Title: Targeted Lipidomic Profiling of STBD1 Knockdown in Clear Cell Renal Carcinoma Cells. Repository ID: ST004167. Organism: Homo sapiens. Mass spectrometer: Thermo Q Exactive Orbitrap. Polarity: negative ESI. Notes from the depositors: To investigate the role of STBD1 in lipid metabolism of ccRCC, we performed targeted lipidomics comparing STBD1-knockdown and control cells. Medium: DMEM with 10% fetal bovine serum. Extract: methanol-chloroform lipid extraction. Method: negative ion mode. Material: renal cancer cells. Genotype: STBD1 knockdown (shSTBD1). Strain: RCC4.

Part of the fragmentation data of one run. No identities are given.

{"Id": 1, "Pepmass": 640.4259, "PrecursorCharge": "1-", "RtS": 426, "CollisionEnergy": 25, "ions": [[115.9190,999],[115.9623,749],[120.9871,737],[156.8177,659],[158.9748,843],[197.1722,797],[379.1992,811],[392.1848,716]]}

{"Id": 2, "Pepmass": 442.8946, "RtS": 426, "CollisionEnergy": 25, "ions": [[97.4775,601],[102.9548,999],[110.6808,322],[151.1590,313],[409.6758,322]]}

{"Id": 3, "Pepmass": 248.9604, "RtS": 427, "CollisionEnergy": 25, "ions": [[112.9844,999]]}

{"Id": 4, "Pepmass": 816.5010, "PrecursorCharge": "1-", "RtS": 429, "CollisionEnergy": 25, "ions": [[112.9843,999],[252.0702,80],[271.7843,77],[426.9630,88]]}

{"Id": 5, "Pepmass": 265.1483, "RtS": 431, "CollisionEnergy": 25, "ions": [[96.9581,93],[107.0453,75],[122.9464,73],[155.1061,75],[219.8448,180],[265.1478,999]]}

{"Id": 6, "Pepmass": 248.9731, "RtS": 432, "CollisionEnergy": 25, "ions": [[112.9844,13],[248.9731,999]]}

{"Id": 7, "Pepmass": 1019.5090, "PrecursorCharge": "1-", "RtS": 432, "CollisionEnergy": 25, "ions": [[112.1011,44],[152.9949,61],[223.0009,82],[230.0831,63],[241.0117,237],[281.2492,260],[303.2335,273],[304.1571,43],[417.2407,161],[579.2897,170],[601.2803,54],[883.5339,999],[950.8824,50]]}

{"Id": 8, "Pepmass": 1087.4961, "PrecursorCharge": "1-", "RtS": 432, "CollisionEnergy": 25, "ions": [[115.0101,53],[125.9465,54],[216.8119,56],[241.0123,120],[281.2486,172],[303.2333,120],[330.9815,247],[398.9688,175],[417.2405,93],[579.2938,97],[883.3660,53],[883.5310,999],[996.9210,73]]}

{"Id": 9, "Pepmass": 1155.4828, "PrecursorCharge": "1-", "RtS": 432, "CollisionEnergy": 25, "ions": [[112.9841,118],[241.0109,118],[330.9800,430],[383.3571,143],[398.9681,999],[466.9585,153],[590.5061,148],[883.5324,822]]}

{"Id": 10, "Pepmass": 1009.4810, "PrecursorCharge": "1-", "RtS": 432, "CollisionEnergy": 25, "ions": [[116.8379,210],[122.0049,181],[156.8680,175],[165.8105,239],[188.1118,192],[279.2743,169],[281.2473,228],[303.2352,216],[318.3328,227],[552.1644,165],[866.9758,211],[883.5322,999]]}

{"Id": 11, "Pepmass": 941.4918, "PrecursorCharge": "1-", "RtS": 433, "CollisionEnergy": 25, "ions": [[102.9557,107],[241.0113,307],[263.2446,118],[281.2493,197],[303.2335,182],[354.3335,125],[883.5335,999]]}

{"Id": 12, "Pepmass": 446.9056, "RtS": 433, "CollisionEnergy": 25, "ions": [[114.0660,147],[174.9553,999],[205.0473,170],[242.9430,271],[263.0865,139]]}

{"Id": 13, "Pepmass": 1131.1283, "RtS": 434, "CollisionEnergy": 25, "ions": [[80.9084,613],[160.9068,699],[296.7703,631],[555.3367,853],[1081.3854,999]]}

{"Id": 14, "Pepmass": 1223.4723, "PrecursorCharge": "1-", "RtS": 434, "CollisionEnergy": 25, "ions": [[109.0951,235],[231.9285,244],[262.9951,269],[330.9808,793],[392.8591,272],[398.9686,999],[458.3463,302],[686.9407,290],[883.5268,809],[1132.2180,298]]}

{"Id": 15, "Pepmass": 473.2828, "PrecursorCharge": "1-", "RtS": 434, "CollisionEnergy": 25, "ions": [[207.8808,77],[230.0930,115],[308.8405,78],[308.9575,89],[385.1777,90],[473.2831,999]]}

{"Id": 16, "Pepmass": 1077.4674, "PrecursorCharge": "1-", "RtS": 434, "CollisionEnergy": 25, "ions": [[75.1014,321],[369.4121,232],[388.9400,328],[581.0037,747],[883.5318,999]]}

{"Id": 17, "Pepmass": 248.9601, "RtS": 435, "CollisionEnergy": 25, "ions": [[112.9844,999]]}

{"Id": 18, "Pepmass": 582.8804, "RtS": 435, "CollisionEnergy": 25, "ions": [[84.0592,615],[122.0036,574],[174.9565,955],[242.9436,999],[341.3215,597]]}

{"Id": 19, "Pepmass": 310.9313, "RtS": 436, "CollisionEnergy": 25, "ions": [[146.9597,109],[149.0964,105],[174.9553,999]]}

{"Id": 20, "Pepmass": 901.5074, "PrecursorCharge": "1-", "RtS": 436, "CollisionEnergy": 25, "ions": [[141.9228,171],[263.3062,232],[387.3775,178],[570.4729,183],[581.0723,574],[833.5209,999]]}

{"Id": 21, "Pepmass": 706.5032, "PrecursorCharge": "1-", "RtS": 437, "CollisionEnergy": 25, "ions": [[124.0070,453],[185.8163,455],[299.6758,398],[302.0031,527],[363.8400,466],[459.9543,412],[640.0203,534],[706.5017,999]]}

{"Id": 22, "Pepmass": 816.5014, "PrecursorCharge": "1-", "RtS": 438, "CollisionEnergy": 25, "ions": [[112.0379,78],[112.9844,999],[116.8870,75],[581.0722,105]]}

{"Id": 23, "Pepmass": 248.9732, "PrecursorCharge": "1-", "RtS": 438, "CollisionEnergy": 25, "ions": [[112.9843,15],[248.9731,999]]}

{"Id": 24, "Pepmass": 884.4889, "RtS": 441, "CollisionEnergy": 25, "ions": [[107.0521,208],[112.9843,999],[152.9944,192],[241.0110,835],[281.2489,662],[282.2522,350],[303.2329,462],[304.2363,501],[381.1845,178],[417.2393,259],[580.3002,269]]}

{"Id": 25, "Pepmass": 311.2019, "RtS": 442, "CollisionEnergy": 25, "ions": [[107.0002,62],[146.9604,89],[149.0963,142],[174.9553,999],[311.1986,879]]}

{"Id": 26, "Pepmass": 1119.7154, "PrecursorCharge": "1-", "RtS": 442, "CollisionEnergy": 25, "ions": [[134.1087,579],[202.7716,702],[205.1601,946],[346.7657,669],[413.2926,659],[464.9372,753],[684.3913,999],[819.9565,719]]}

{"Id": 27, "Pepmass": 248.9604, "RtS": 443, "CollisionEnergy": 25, "ions": [[112.9843,999]]}

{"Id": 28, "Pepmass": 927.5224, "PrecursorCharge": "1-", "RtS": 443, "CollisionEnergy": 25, "ions": [[79.0049,134],[118.9370,124],[152.9950,162],[241.0118,249],[279.2352,125],[281.2486,359],[575.3784,148],[771.7657,141],[859.5299,999]]}

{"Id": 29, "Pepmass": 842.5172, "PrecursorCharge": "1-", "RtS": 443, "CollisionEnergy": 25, "ions": [[109.0403,82],[112.9844,999],[164.1803,81],[253.2970,108],[464.2675,106]]}

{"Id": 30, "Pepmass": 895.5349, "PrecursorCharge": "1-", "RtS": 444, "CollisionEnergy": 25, "ions": [[93.1299,263],[146.1823,246],[174.1644,283],[232.0191,242],[241.0106,248],[248.2299,255],[269.2481,418],[287.8919,232],[374.0016,304],[491.4607,258],[491.7731,264],[690.2098,309],[895.5309,999]]}
